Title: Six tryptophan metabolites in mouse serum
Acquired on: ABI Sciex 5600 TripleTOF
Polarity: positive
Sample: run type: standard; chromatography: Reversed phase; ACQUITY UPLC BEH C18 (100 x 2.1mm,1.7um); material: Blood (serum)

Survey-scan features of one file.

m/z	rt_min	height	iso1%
223.908	2.89	9.7e1	-
234.098	2.89	9.2e1	-
69.011	2.89	4.3e1	-
132.931	2.89	2.2e1	-
178.122	2.94	8.1e1	-
205.087	2.94	4.7e1	-
301.075	2.98	1.1e2	-
276.119	2.98	8.4e1	-
372.100	2.98	8.2e1	-
140.991	2.98	7.8e1	-
204.098	2.98	4.7e1	-
155.003	2.98	3.7e1	-
138.971	3.02	3.8e1	-
219.173	3.02	3.7e1	-
233.098	3.07	4.0e1	-
400.167	3.07	3.8e1	-
192.138	3.07	3.4e1	-
116.051	3.07	3.0e1	-
313.143	3.11	1.5e2	-
122.096	3.11	1.3e2	-
445.118	3.11	8.9e1	-
183.074	3.11	6.7e1	-
193.120	3.11	6.1e1	-
60.044	3.11	4.9e1	-
191.104	3.11	3.9e1	-
564.195	3.11	3.4e1	-
255.059	3.15	4.3e2	-
348.888	3.15	5.2e1	-
241.254	3.15	4.8e1	-
226.954	3.15	4.0e1	-
113.059	3.15	2.3e1	-
294.865	3.20	7.6e1	-
342.128	3.20	4.8e1	-
263.900	3.20	3.6e1	-
236.939	3.24	2.6e2	-
519.138	3.24	1.2e2	-
195.105	3.24	6.7e1	-
123.054	3.24	6.0e1	-
67.022	3.24	5.2e1	-
226.912	3.24	5.1e1	-
273.169	3.24	5.0e1	-
301.886	3.24	4.1e1	-
262.859	3.24	4.1e1	-
142.962	3.28	9.2e1	-
85.941	3.28	5.0e1	-
167.069	3.28	3.7e1	-
139.111	3.28	3.7e1	-
181.082	3.28	3.4e1	-
332.097	3.33	1.1e2	-
372.133	3.33	8.2e1	-
331.817	3.33	7.2e1	-
301.142	3.33	6.9e1	-
343.838	3.33	5.4e1	-
223.095	3.33	5.2e1	-
164.079	3.33	3.4e1	-
303.883	3.37	1.2e2	-
284.835	3.37	9.0e1	-
100.956	3.37	8.9e1	-
73.944	3.37	8.7e1	-
159.114	3.37	8.0e1	-
109.943	3.37	6.7e1	-
151.111	3.37	6.6e1	-
153.055	3.37	5.7e1	-
196.913	3.37	5.3e1	-
219.897	3.37	3.8e1	-
217.105	3.41	6.0e2	20
310.114	3.41	1.3e2	-
195.121	3.41	1.2e2	-
288.920	3.41	1.2e2	-
123.964	3.41	9.1e1	-
285.278	3.41	8.6e1	-
77.998	3.41	7.5e1	-
145.131	3.41	7.3e1	-
313.879	3.41	2.8e1	-
197.081	3.46	6.2e1	-
333.810	3.46	5.8e1	-
145.048	3.46	2.4e1	-
336.128	3.50	9.3e1	-
226.950	3.50	8.2e1	-
205.085	3.50	6.0e1	-
177.054	3.50	5.4e1	-
256.075	3.50	4.7e1	-
356.283	3.50	4.2e1	-
87.944	3.50	3.6e1	-
251.164	3.50	2.9e1	-
372.100	3.54	4.3e1	-
175.978	3.54	3.6e1	-
135.080	3.54	3.2e1	-
111.966	3.58	5.2e1	-
280.097	3.58	3.9e1	-
221.152	3.58	3.7e1	-
141.090	3.58	2.5e1	-
309.200	3.63	1.2e2	-
94.966	3.63	2.7e1	-
202.049	3.67	6.5e1	-
239.162	3.67	5.4e1	-
285.882	3.67	4.7e1	-
163.940	3.67	3.4e1	-
140.992	3.71	6.0e1	-
157.965	3.71	4.8e1	-
